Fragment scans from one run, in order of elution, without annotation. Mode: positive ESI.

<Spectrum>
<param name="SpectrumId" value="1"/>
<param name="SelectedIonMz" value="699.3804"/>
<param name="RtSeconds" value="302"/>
<mz_values>99.047 133.089 226.118 331.174 347.136 349.187 481.258 696.872 697.365 699.378</mz_values>
<intensity_values>98 124 93 105 93 103 114 148 216 999</intensity_values>
</Spectrum>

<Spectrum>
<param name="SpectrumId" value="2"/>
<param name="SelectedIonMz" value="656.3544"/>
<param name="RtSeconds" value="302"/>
<mz_values>120.081 129.103 136.075 173.055 230.073 242.148 258.105 349.154 377.142 656.349</mz_values>
<intensity_values>999 241 700 758 471 292 234 236 440 239</intensity_values>
</Spectrum>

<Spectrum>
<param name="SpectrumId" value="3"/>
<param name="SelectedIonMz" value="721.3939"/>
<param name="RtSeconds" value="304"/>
<mz_values>120.079 129.100 133.086 195.114 229.050 437.227 495.201 718.382 718.888 721.390</mz_values>
<intensity_values>79 86 78 79 92 86 80 242 76 999</intensity_values>
</Spectrum>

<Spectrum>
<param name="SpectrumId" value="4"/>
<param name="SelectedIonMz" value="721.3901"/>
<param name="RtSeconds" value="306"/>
<mz_values>120.082 133.087 136.078 155.070 243.121 481.257 569.306 718.377 718.891 721.388</mz_values>
<intensity_values>115 130 103 207 118 103 100 150 137 999</intensity_values>
</Spectrum>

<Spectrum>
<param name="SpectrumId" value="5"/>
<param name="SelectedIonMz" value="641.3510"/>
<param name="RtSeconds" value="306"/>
<mz_values>120.082 168.102 303.167 321.181 361.171 466.233 467.232 484.243 485.245 498.259</mz_values>
<intensity_values>182 203 162 191 157 402 212 999 566 549</intensity_values>
</Spectrum>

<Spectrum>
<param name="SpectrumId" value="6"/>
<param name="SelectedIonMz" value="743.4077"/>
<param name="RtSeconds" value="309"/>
<mz_values>120.080 133.086 136.074 155.068 187.147 199.103 215.139 525.287 740.393 743.402</mz_values>
<intensity_values>137 324 175 205 152 151 143 176 185 999</intensity_values>
</Spectrum>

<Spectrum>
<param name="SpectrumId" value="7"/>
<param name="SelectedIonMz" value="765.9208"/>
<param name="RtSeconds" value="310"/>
<mz_values>133.088 155.071 177.113 229.155 256.170 394.217 494.184 614.320 762.904 765.915</mz_values>
<intensity_values>111 238 114 197 111 149 120 138 147 999</intensity_values>
</Spectrum>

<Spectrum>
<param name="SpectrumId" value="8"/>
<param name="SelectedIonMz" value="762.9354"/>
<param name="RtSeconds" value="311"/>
<mz_values>133.084 155.072 156.069 159.094 167.077 175.094 177.111 437.230 463.257 569.318</mz_values>
<intensity_values>722 999 746 623 648 703 925 685 685 629</intensity_values>
</Spectrum>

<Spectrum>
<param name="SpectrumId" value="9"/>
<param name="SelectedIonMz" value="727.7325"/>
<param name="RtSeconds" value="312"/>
<mz_values>120.082 136.075 142.125 187.145 188.147 215.139 230.076 262.117 349.149 377.144</mz_values>
<intensity_values>190 103 76 999 137 167 145 76 161 111</intensity_values>
</Spectrum>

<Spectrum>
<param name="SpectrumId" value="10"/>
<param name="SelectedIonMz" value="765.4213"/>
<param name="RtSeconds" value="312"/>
<mz_values>133.087 137.065 155.066 177.112 185.161 525.285 762.402 762.916 763.424 765.412</mz_values>
<intensity_values>392 175 351 349 170 261 290 219 203 999</intensity_values>
</Spectrum>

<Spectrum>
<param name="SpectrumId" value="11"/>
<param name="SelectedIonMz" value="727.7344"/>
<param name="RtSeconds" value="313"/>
<mz_values>120.082 129.103 136.076 187.144 188.148 215.138 230.077 293.114 349.151 377.147</mz_values>
<intensity_values>193 75 163 999 148 262 106 71 103 182</intensity_values>
</Spectrum>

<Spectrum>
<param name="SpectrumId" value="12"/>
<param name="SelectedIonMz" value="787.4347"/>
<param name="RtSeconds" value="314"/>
<mz_values>111.042 120.081 133.087 155.072 177.113 199.102 217.118 784.930 785.442 787.433</mz_values>
<intensity_values>360 411 463 592 362 301 294 531 296 999</intensity_values>
</Spectrum>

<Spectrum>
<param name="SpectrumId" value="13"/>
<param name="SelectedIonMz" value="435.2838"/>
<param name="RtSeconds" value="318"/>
<mz_values>123.056 124.056 130.062 147.117 168.103 171.100 194.103 263.188 277.213 311.133</mz_values>
<intensity_values>999 130 67 86 65 102 57 61 56 64</intensity_values>
</Spectrum>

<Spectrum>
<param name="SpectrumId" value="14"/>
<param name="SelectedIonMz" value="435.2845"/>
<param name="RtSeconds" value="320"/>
<mz_values>120.080 123.056 125.042 125.092 163.034 170.074 226.060 303.137 309.147 402.097</mz_values>
<intensity_values>194 999 244 204 226 232 228 222 340 224</intensity_values>
</Spectrum>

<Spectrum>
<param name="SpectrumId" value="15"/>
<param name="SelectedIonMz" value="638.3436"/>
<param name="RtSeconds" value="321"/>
<mz_values>120.080 185.160 186.087 209.088 226.117 229.154 355.160 398.241 480.224 583.320</mz_values>
<intensity_values>290 194 278 143 311 999 309 156 145 182</intensity_values>
</Spectrum>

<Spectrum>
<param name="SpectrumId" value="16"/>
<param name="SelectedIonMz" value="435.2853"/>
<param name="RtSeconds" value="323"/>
<mz_values>108.080 121.104 123.056 125.094 189.116 297.115 311.146 343.171 401.100 433.265</mz_values>
<intensity_values>94 104 999 85 107 95 91 93 126 76</intensity_values>
</Spectrum>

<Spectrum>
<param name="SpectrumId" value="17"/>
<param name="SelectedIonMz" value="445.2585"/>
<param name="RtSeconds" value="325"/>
<mz_values>128.071 138.066 156.102 161.131 180.101 189.169 273.217 343.162 428.315 430.330</mz_values>
<intensity_values>98 125 148 94 93 118 208 87 118 999</intensity_values>
</Spectrum>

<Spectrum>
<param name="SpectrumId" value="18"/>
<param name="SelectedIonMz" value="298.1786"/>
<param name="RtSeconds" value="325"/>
<mz_values>124.077 126.092 166.086 178.086 180.102 213.137 225.139 227.151 272.149 285.160</mz_values>
<intensity_values>335 709 999 386 479 509 381 316 387 928</intensity_values>
</Spectrum>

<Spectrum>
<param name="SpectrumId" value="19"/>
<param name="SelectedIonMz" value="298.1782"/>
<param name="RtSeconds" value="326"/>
<mz_values>124.076 126.093 152.071 166.086 180.104 211.122 212.128 213.134 225.139 285.159</mz_values>
<intensity_values>400 343 307 841 323 446 293 513 340 999</intensity_values>
</Spectrum>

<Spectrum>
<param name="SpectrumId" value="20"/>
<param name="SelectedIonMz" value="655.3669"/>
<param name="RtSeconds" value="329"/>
<mz_values>209.099 262.118 373.182 466.235 467.243 498.259 499.263 500.263 591.320 592.316</mz_values>
<intensity_values>86 95 156 262 118 999 275 148 232 93</intensity_values>
</Spectrum>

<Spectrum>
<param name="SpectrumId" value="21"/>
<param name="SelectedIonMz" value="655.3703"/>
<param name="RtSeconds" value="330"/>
<mz_values>155.065 229.159 301.153 326.154 466.231 467.247 498.259 499.261 555.250 591.318</mz_values>
<intensity_values>152 178 151 145 201 216 999 279 146 337</intensity_values>
</Spectrum>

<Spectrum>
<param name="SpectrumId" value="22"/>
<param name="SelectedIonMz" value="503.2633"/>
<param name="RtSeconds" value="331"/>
<mz_values>120.082 129.104 159.116 173.127 206.093 229.144 244.129 316.156 345.144 503.263</mz_values>
<intensity_values>206 185 277 471 154 167 180 158 193 999</intensity_values>
</Spectrum>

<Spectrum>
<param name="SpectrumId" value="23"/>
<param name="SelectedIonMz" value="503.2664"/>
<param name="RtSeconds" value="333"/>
<mz_values>116.069 129.107 159.114 173.128 201.124 213.162 233.088 345.152 346.148 503.261</mz_values>
<intensity_values>328 266 360 486 291 254 245 344 360 999</intensity_values>
</Spectrum>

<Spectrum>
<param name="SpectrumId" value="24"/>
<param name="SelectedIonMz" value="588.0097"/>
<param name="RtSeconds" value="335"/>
<mz_values>129.104 155.067 173.131 297.136 299.182 378.218 423.260 464.232 466.247 586.268</mz_values>
<intensity_values>350 229 348 224 999 233 233 325 215 236</intensity_values>
</Spectrum>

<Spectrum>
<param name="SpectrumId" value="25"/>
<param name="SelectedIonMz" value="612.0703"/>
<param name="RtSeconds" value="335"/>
<mz_values>120.083 123.079 129.067 265.116 266.114 344.171 469.271 593.355 609.279 610.364</mz_values>
<intensity_values>412 232 230 999 261 276 265 245 447 265</intensity_values>
</Spectrum>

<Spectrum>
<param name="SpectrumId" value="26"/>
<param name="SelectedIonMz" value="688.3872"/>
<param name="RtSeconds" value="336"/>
<mz_values>120.083 129.105 136.078 159.095 173.130 201.091 201.129 256.142 315.135 551.303</mz_values>
<intensity_values>322 377 859 333 999 280 269 389 356 454</intensity_values>
</Spectrum>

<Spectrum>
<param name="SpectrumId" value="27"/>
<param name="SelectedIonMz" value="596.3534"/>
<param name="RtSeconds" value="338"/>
<mz_values>136.075 147.042 166.085 300.179 345.182 346.187 470.266 471.267 472.275 596.358</mz_values>
<intensity_values>66 76 79 100 628 204 999 318 84 144</intensity_values>
</Spectrum>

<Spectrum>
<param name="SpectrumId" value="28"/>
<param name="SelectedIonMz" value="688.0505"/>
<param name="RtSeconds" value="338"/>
<mz_values>120.082 129.065 129.103 173.129 186.124 201.121 217.134 258.145 275.175 335.202</mz_values>
<intensity_values>337 191 443 999 217 217 187 198 186 192</intensity_values>
</Spectrum>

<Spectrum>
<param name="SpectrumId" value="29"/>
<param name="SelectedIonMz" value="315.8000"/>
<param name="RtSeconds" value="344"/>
<mz_values>107.052 133.063 239.111 263.258 269.273 297.788 298.272 299.143 306.795 315.796</mz_values>
<intensity_values>641 253 239 269 186 999 234 294 243 450</intensity_values>
</Spectrum>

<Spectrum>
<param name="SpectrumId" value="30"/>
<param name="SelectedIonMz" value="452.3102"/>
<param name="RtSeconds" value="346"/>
<mz_values>110.072 138.055 156.079 164.063 203.097 325.150 406.307 431.337 432.326 452.308</mz_values>
<intensity_values>406 186 170 140 192 230 273 258 155 999</intensity_values>
</Spectrum>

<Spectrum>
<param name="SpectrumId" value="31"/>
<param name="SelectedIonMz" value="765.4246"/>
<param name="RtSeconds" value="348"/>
<mz_values>120.082 136.077 149.057 200.133 228.177 261.111 302.147 304.163 483.783 762.342</mz_values>
<intensity_values>225 843 237 212 206 208 999 204 214 225</intensity_values>
</Spectrum>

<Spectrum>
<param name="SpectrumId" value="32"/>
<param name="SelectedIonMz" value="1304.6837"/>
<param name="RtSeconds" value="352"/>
<mz_values>302.147 331.170 438.232 535.280 632.334 662.856 729.385 730.384 850.432 1024.503</mz_values>
<intensity_values>429 274 609 532 322 261 999 616 352 251</intensity_values>
</Spectrum>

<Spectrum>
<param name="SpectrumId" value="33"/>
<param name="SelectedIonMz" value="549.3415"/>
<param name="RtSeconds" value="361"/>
<mz_values>253.165 299.175 300.182 301.188 424.258 425.264 426.272 427.278 498.302 549.342</mz_values>
<intensity_values>71 535 999 348 326 234 181 98 87 440</intensity_values>
</Spectrum>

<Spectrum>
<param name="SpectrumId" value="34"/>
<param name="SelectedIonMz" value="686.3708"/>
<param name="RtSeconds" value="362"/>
<mz_values>120.083 129.104 136.076 173.129 212.144 253.175 345.136 625.294 670.373 670.865</mz_values>
<intensity_values>234 999 389 232 305 310 284 230 430 537</intensity_values>
</Spectrum>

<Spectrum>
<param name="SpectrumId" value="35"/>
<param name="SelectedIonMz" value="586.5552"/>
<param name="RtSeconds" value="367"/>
<mz_values>129.103 136.076 183.113 201.122 297.120 348.204 463.210 464.215 465.224 466.230</mz_values>
<intensity_values>309 400 204 968 304 245 216 999 639 211</intensity_values>
</Spectrum>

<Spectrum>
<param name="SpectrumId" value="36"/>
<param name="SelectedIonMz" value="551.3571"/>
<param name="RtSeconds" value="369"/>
<mz_values>136.074 299.176 300.182 301.190 302.193 425.268 426.274 427.276 549.349 551.360</mz_values>
<intensity_values>113 525 696 999 233 164 779 411 139 520</intensity_values>
</Spectrum>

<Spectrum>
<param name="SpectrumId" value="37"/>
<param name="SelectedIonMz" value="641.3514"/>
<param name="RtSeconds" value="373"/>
<mz_values>150.091 166.085 168.100 273.159 275.175 291.169 292.173 293.181 335.195 356.157</mz_values>
<intensity_values>311 160 358 139 474 999 289 250 143 163</intensity_values>
</Spectrum>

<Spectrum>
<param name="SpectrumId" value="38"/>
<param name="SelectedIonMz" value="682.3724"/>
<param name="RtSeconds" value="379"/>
<mz_values>120.081 129.103 136.076 231.097 253.165 498.308 505.792 670.366 670.875 671.382</mz_values>
<intensity_values>387 793 547 319 470 773 361 999 405 383</intensity_values>
</Spectrum>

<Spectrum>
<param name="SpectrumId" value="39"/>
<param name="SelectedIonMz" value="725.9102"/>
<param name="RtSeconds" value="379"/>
<mz_values>169.133 173.093 173.128 197.123 229.118 301.155 379.227 397.247 425.241 528.264</mz_values>
<intensity_values>473 999 368 305 386 308 296 351 834 319</intensity_values>
</Spectrum>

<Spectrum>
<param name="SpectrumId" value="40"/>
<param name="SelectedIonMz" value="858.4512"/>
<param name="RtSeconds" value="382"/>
<mz_values>120.081 136.075 137.079 155.069 166.086 185.093 227.106 249.120 253.124 483.778</mz_values>
<intensity_values>353 999 280 353 466 245 259 239 227 229</intensity_values>
</Spectrum>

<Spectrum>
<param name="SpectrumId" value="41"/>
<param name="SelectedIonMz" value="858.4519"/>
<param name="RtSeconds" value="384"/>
<mz_values>136.076 137.079 159.093 166.087 244.091 253.118 256.144 284.140 420.249 673.824</mz_values>
<intensity_values>999 298 308 395 245 440 249 205 267 227</intensity_values>
</Spectrum>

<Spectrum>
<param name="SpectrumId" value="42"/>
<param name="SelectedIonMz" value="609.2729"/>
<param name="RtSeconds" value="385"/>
<mz_values>108.086 122.069 150.093 166.084 168.101 265.109 275.175 293.183 294.185 609.277</mz_values>
<intensity_values>231 210 326 309 999 260 528 597 185 669</intensity_values>
</Spectrum>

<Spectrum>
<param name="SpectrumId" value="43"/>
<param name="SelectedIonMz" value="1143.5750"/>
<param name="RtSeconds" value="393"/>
<mz_values>120.081 155.070 156.072 213.088 284.126 285.121 401.202 402.206 502.252 553.268</mz_values>
<intensity_values>302 620 288 416 304 226 999 246 226 279</intensity_values>
</Spectrum>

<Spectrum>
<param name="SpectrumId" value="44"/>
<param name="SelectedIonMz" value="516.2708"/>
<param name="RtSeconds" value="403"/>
<mz_values>152.107 345.143 346.150 347.157 359.156 360.162 361.172 391.184 484.246 485.251</mz_values>
<intensity_values>275 939 508 236 999 262 206 265 589 430</intensity_values>
</Spectrum>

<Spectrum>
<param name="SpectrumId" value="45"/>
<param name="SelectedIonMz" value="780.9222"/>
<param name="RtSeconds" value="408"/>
<mz_values>110.074 145.031 155.072 215.141 229.154 230.160 243.136 244.092 554.314 599.309</mz_values>
<intensity_values>153 127 138 150 999 257 130 147 138 137</intensity_values>
</Spectrum>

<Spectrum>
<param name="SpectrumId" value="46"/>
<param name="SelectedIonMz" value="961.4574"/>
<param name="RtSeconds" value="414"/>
<mz_values>136.075 155.070 177.053 411.155 492.250 624.305 642.316 818.358 819.365 961.455</mz_values>
<intensity_values>295 381 999 479 387 394 399 413 343 468</intensity_values>
</Spectrum>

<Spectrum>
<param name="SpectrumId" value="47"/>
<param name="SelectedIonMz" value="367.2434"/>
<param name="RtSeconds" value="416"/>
<mz_values>117.033 132.012 145.029 146.032 149.062 161.061 177.053 285.114 365.232 367.243</mz_values>
<intensity_values>316 228 674 273 205 284 999 198 213 564</intensity_values>
</Spectrum>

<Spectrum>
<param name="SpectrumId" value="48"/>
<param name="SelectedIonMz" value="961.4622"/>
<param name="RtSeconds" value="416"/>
<mz_values>155.067 159.066 177.054 411.153 536.236 560.276 669.311 818.368 819.377 961.453</mz_values>
<intensity_values>345 245 999 449 368 230 237 532 282 519</intensity_values>
</Spectrum>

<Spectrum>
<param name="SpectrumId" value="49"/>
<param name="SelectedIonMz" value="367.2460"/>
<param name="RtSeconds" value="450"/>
<mz_values>117.035 145.029 149.062 151.078 161.059 177.054 219.063 225.094 253.080 285.112</mz_values>
<intensity_values>494 694 177 177 178 999 152 159 239 357</intensity_values>
</Spectrum>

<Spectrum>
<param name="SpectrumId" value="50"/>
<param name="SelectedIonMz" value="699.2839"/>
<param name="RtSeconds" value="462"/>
<mz_values>201.053 286.142 287.144 308.127 359.165 437.195 562.256 563.264 564.275 699.283</mz_values>
<intensity_values>181 999 110 351 115 116 270 360 179 916</intensity_values>
</Spectrum>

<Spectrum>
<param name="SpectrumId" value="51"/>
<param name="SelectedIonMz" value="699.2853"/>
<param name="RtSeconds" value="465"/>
<mz_values>201.051 286.143 308.125 309.126 415.271 437.199 471.167 562.259 563.256 699.285</mz_values>
<intensity_values>141 999 572 149 220 155 134 197 219 819</intensity_values>
</Spectrum>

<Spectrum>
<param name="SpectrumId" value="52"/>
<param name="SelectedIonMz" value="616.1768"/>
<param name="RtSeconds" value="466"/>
<mz_values>162.111 286.140 329.171 333.204 357.205 555.164 557.161 558.155 614.184 616.175</mz_values>
<intensity_values>101 91 107 96 102 106 296 202 91 999</intensity_values>
</Spectrum>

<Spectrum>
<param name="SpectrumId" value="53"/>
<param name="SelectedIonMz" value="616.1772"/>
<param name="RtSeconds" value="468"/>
<mz_values>177.060 238.083 314.151 329.177 479.248 555.174 557.156 558.165 614.186 616.174</mz_values>
<intensity_values>112 96 98 101 134 126 577 133 136 999</intensity_values>
</Spectrum>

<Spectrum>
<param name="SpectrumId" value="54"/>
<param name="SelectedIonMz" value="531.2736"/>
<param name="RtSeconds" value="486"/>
<mz_values>118.088 119.086 120.089 133.065 135.079 187.149 199.115 235.143 263.125 429.220</mz_values>
<intensity_values>140 999 90 274 148 76 78 60 169 60</intensity_values>
</Spectrum>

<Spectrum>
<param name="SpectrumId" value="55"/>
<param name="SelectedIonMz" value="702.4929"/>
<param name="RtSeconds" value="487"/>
<mz_values>119.090 184.075 252.269 270.280 271.283 286.142 288.289 289.293 437.193 438.193</mz_values>
<intensity_values>55 41 42 929 189 61 999 204 128 40</intensity_values>
</Spectrum>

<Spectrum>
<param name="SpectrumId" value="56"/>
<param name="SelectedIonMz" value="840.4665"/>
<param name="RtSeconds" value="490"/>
<mz_values>136.074 155.014 254.252 285.242 286.243 365.208 408.251 409.259 426.263 437.198</mz_values>
<intensity_values>88 74 96 999 167 205 157 99 345 203</intensity_values>
</Spectrum>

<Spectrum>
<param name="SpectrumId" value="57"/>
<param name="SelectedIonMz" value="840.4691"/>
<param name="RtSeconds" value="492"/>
<mz_values>107.088 120.081 155.013 285.240 286.245 365.202 408.250 426.263 427.261 437.195</mz_values>
<intensity_values>149 117 133 999 230 154 122 313 122 473</intensity_values>
</Spectrum>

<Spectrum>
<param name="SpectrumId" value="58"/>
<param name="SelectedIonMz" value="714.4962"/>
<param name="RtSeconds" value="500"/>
<mz_values>119.083 211.209 252.268 253.270 264.269 282.279 283.282 300.291 301.293 437.191</mz_values>
<intensity_values>24 26 85 26 49 999 264 107 25 32</intensity_values>
</Spectrum>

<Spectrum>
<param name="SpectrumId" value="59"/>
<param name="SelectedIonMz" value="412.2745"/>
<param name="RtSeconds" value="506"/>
<mz_values>91.054 104.063 105.072 107.087 119.087 133.064 135.081 221.152 238.254 357.281</mz_values>
<intensity_values>35 40 41 100 999 29 150 28 37 75</intensity_values>
</Spectrum>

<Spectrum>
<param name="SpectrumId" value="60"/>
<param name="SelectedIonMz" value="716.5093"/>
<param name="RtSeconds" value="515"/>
<mz_values>254.286 266.285 267.284 282.280 283.281 284.294 285.297 302.305 303.308 437.192</mz_values>
<intensity_values>136 83 74 282 70 962 251 999 248 98</intensity_values>
</Spectrum>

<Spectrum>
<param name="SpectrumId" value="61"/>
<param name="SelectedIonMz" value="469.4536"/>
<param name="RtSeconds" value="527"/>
<mz_values>105.071 109.103 164.148 200.129 255.203 268.139 335.158 372.335 467.437 469.452</mz_values>
<intensity_values>71 89 77 75 64 73 67 68 66 999</intensity_values>
</Spectrum>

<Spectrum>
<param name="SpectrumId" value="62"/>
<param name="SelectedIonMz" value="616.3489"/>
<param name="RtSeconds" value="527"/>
<mz_values>95.088 147.114 207.006 268.058 282.284 285.997 286.069 308.143 373.224 388.219</mz_values>
<intensity_values>190 203 311 229 199 178 999 186 199 171</intensity_values>
</Spectrum>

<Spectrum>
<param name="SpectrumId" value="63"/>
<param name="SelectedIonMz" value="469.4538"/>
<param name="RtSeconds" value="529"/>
<mz_values>121.105 189.162 192.967 299.274 315.182 326.278 412.313 423.323 467.444 469.452</mz_values>
<intensity_values>62 74 69 100 70 76 106 103 93 999</intensity_values>
</Spectrum>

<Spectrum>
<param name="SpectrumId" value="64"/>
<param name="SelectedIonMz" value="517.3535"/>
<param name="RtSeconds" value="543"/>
<mz_values>104.109 115.039 125.001 146.984 184.075 258.108 459.249 502.328 515.343 517.351</mz_values>
<intensity_values>359 68 142 59 999 72 106 65 125 636</intensity_values>
</Spectrum>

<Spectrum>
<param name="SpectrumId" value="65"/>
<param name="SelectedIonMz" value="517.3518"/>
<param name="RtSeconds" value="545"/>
<mz_values>104.108 124.999 184.073 309.139 337.276 459.258 502.348 515.333 515.377 517.350</mz_values>
<intensity_values>281 95 999 54 93 110 106 60 76 587</intensity_values>
</Spectrum>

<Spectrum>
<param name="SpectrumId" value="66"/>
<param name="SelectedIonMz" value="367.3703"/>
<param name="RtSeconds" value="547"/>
<mz_values>136.053 145.031 149.060 177.055 205.087 285.113 309.150 350.343 351.347 367.371</mz_values>
<intensity_values>224 315 267 999 414 304 404 278 334 663</intensity_values>
</Spectrum>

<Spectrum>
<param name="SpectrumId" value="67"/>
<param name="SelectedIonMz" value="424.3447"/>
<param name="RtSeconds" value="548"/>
<mz_values>105.073 109.103 118.928 129.079 144.106 179.145 184.077 252.268 270.280 424.340</mz_values>
<intensity_values>150 215 153 168 318 155 168 318 190 999</intensity_values>
</Spectrum>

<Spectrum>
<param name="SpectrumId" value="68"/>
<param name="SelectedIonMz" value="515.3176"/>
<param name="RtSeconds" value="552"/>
<mz_values>104.108 146.984 162.947 180.958 184.075 240.101 313.275 459.251 460.256 478.332</mz_values>
<intensity_values>448 218 54 71 64 55 348 999 102 120</intensity_values>
</Spectrum>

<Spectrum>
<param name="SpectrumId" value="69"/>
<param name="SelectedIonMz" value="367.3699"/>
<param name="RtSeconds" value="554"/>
<mz_values>117.036 151.041 177.056 189.089 205.086 206.091 211.097 223.098 350.343 367.370</mz_values>
<intensity_values>333 392 891 409 602 359 580 812 556 999</intensity_values>
</Spectrum>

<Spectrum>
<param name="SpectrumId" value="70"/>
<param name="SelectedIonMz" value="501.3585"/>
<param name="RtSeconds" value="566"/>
<mz_values>104.109 146.983 184.078 185.080 287.020 315.279 443.255 444.262 445.274 501.359</mz_values>
<intensity_values>157 78 163 85 60 61 334 65 295 999</intensity_values>
</Spectrum>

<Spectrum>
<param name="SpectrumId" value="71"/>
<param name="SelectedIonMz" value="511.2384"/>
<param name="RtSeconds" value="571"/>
<mz_values>104.108 184.075 327.292 394.213 437.201 438.203 452.221 453.227 493.221 511.238</mz_values>
<intensity_values>69 235 65 21 29 22 170 27 27 999</intensity_values>
</Spectrum>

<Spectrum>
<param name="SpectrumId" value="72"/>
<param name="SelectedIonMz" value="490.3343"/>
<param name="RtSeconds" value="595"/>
<mz_values>121.100 155.014 165.095 318.318 319.319 336.331 337.335 355.215 472.321 490.331</mz_values>
<intensity_values>121 132 162 999 195 398 127 130 207 254</intensity_values>
</Spectrum>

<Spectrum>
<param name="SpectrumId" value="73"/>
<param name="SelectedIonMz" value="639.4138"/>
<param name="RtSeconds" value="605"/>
<mz_values>149.137 287.124 319.229 341.213 363.216 364.222 365.228 523.357 553.292 639.414</mz_values>
<intensity_values>35 30 31 37 385 129 37 29 29 999</intensity_values>
</Spectrum>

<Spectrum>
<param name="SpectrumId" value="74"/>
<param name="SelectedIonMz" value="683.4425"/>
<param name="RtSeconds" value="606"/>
<mz_values>301.144 317.211 319.228 320.229 363.217 369.208 373.208 387.218 388.218 683.440</mz_values>
<intensity_values>52 45 185 87 80 161 61 434 124 999</intensity_values>
</Spectrum>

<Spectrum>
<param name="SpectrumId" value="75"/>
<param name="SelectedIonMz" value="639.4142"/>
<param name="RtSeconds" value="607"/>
<mz_values>184.078 319.231 327.231 347.217 363.218 363.265 364.223 477.232 553.309 639.414</mz_values>
<intensity_values>31 55 60 53 559 44 78 38 61 999</intensity_values>
</Spectrum>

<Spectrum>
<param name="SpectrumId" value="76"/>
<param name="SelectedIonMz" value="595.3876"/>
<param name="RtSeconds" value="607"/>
<mz_values>112.055 279.237 291.169 301.145 307.223 319.228 319.303 320.228 551.283 595.387</mz_values>
<intensity_values>34 53 35 211 48 523 34 64 42 999</intensity_values>
</Spectrum>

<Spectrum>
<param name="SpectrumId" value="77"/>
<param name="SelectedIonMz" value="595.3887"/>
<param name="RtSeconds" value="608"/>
<mz_values>109.105 166.089 184.072 280.239 301.145 319.226 320.232 517.388 551.275 595.385</mz_values>
<intensity_values>36 35 48 38 137 250 69 38 58 999</intensity_values>
</Spectrum>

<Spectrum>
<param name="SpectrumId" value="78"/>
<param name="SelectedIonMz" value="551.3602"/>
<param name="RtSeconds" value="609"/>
<mz_values>104.108 184.075 185.077 341.308 465.245 506.367 509.264 525.289 526.291 551.361</mz_values>
<intensity_values>67 185 45 58 61 55 127 70 67 999</intensity_values>
</Spectrum>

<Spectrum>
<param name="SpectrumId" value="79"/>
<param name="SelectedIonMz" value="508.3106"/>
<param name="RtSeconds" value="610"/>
<mz_values>104.111 125.002 171.067 184.079 191.176 230.116 339.291 340.293 367.323 506.377</mz_values>
<intensity_values>120 137 126 247 116 120 999 134 155 114</intensity_values>
</Spectrum>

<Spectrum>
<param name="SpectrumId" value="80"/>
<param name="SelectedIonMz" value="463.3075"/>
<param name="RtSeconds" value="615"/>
<mz_values>98.983 133.101 135.116 149.099 165.095 217.159 294.319 312.325 337.166 463.308</mz_values>
<intensity_values>67 65 56 75 67 67 369 88 70 999</intensity_values>
</Spectrum>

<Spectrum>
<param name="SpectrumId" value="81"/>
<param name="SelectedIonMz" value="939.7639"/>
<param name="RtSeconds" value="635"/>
<mz_values>339.224 340.228 357.236 358.239 375.247 637.478 638.484 639.495 640.498 641.498</mz_values>
<intensity_values>189 52 394 78 137 105 73 999 427 103</intensity_values>
</Spectrum>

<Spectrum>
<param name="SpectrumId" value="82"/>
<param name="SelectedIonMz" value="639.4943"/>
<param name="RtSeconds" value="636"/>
<mz_values>321.217 322.220 339.224 341.213 343.226 357.236 358.238 375.247 376.252 639.496</mz_values>
<intensity_values>213 121 999 178 175 882 257 341 124 247</intensity_values>
</Spectrum>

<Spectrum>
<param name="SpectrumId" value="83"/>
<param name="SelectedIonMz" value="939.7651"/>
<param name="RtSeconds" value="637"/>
<mz_values>339.225 355.220 357.236 358.240 375.246 637.481 638.482 639.496 640.499 641.499</mz_values>
<intensity_values>198 41 321 78 152 92 54 999 369 94</intensity_values>
</Spectrum>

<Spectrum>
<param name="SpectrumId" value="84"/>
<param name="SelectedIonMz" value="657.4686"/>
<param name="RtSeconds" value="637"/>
<mz_values>299.121 336.179 337.186 338.188 339.186 354.193 355.197 356.199 357.200 373.195</mz_values>
<intensity_values>244 313 866 184 378 201 999 224 211 180</intensity_values>
</Spectrum>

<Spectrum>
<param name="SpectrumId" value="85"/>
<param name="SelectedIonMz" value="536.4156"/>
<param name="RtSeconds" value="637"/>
<mz_values>104.110 125.003 166.065 184.076 185.078 419.229 477.231 478.240 479.247 536.416</mz_values>
<intensity_values>879 219 72 999 70 52 66 273 65 579</intensity_values>
</Spectrum>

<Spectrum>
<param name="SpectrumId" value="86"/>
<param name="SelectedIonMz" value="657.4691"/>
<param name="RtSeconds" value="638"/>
<mz_values>215.062 271.088 299.120 336.180 337.186 339.188 355.196 356.199 357.199 373.197</mz_values>
<intensity_values>203 259 230 317 733 307 999 260 270 294</intensity_values>
</Spectrum>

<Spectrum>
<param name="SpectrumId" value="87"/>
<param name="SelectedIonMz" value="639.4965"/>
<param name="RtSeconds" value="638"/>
<mz_values>339.225 340.228 341.213 343.228 355.221 357.237 358.237 373.232 375.249 639.493</mz_values>
<intensity_values>932 223 395 968 316 999 395 196 525 270</intensity_values>
</Spectrum>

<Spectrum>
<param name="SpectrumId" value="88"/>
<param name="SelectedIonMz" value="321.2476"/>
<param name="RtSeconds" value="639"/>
<mz_values>111.084 121.107 135.119 139.113 149.136 177.167 201.166 213.079 287.235 321.243</mz_values>
<intensity_values>87 90 74 70 85 61 93 57 61 999</intensity_values>
</Spectrum>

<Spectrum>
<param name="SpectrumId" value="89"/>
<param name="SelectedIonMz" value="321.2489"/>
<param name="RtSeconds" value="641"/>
<mz_values>105.070 107.087 121.101 135.119 139.111 147.119 149.135 159.122 247.251 321.244</mz_values>
<intensity_values>70 59 59 75 40 38 49 38 40 999</intensity_values>
</Spectrum>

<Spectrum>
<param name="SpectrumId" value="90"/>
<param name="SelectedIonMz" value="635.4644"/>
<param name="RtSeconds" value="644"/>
<mz_values>321.248 327.226 335.136 337.214 338.218 355.222 356.221 373.231 374.237 635.465</mz_values>
<intensity_values>211 100 114 999 164 678 143 366 109 229</intensity_values>
</Spectrum>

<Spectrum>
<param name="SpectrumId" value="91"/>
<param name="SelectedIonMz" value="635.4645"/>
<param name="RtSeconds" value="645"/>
<mz_values>321.243 337.214 338.216 339.196 339.247 355.220 356.223 373.232 374.235 635.463</mz_values>
<intensity_values>241 999 240 191 85 654 210 652 86 391</intensity_values>
</Spectrum>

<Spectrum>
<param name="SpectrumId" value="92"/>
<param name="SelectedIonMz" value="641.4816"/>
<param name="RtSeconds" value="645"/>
<mz_values>133.089 253.135 281.248 283.142 321.246 322.244 337.208 343.226 344.229 345.240</mz_values>
<intensity_values>37 44 36 30 120 29 39 999 234 44</intensity_values>
</Spectrum>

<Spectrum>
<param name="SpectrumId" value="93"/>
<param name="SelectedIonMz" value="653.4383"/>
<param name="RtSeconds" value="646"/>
<mz_values>215.060 271.086 353.181 355.183 371.193 372.196 373.194 374.195 375.190 653.437</mz_values>
<intensity_values>305 264 437 270 999 208 600 209 232 198</intensity_values>
</Spectrum>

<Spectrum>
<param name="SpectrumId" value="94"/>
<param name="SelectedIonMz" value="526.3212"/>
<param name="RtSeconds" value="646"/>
<mz_values>104.110 111.119 155.013 173.023 184.076 196.039 341.310 342.312 354.310 421.274</mz_values>
<intensity_values>70 69 230 82 180 66 999 226 132 91</intensity_values>
</Spectrum>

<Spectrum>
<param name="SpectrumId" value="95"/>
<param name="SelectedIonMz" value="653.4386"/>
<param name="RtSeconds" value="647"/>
<mz_values>215.061 271.088 353.180 355.183 371.193 372.197 373.194 375.189 391.202 653.439</mz_values>
<intensity_values>304 255 339 403 999 198 556 178 163 207</intensity_values>
</Spectrum>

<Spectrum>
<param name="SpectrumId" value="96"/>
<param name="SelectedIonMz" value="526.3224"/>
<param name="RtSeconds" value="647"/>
<mz_values>98.986 155.012 173.022 184.076 267.269 341.310 342.311 354.304 355.313 421.278</mz_values>
<intensity_values>81 132 106 154 130 999 309 99 78 86</intensity_values>
</Spectrum>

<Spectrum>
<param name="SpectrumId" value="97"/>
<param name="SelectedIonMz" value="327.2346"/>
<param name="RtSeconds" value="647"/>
<mz_values>108.091 111.050 113.078 137.134 163.087 171.035 190.056 193.174 202.079 327.234</mz_values>
<intensity_values>76 76 86 93 87 93 69 68 70 999</intensity_values>
</Spectrum>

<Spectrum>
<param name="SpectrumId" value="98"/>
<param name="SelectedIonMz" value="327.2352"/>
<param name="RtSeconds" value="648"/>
<mz_values>95.087 135.119 139.116 150.035 183.110 187.153 207.163 325.225 325.273 327.233</mz_values>
<intensity_values>83 82 83 90 136 88 87 95 126 999</intensity_values>
</Spectrum>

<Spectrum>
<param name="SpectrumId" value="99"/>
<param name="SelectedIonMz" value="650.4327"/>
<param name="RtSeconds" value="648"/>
<mz_values>215.062 271.089 350.160 352.178 353.182 355.182 370.196 371.194 372.197 373.193</mz_values>
<intensity_values>183 127 132 211 323 187 186 999 168 376</intensity_values>
</Spectrum>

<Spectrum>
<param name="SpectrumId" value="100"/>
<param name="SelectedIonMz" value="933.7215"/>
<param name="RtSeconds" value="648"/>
<mz_values>337.210 338.214 343.226 355.221 356.224 373.232 374.233 635.466 636.469 637.471</mz_values>
<intensity_values>117 23 19 233 43 109 24 999 408 94</intensity_values>
</Spectrum>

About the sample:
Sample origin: Homo sapiens
Instrument: maXis
Study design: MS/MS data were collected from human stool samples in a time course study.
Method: maXis instrument, MS/MS
Material: stool
Study: Human Stool Study from Human Stool
Keywords: Human, Time Course, Stool
Accession: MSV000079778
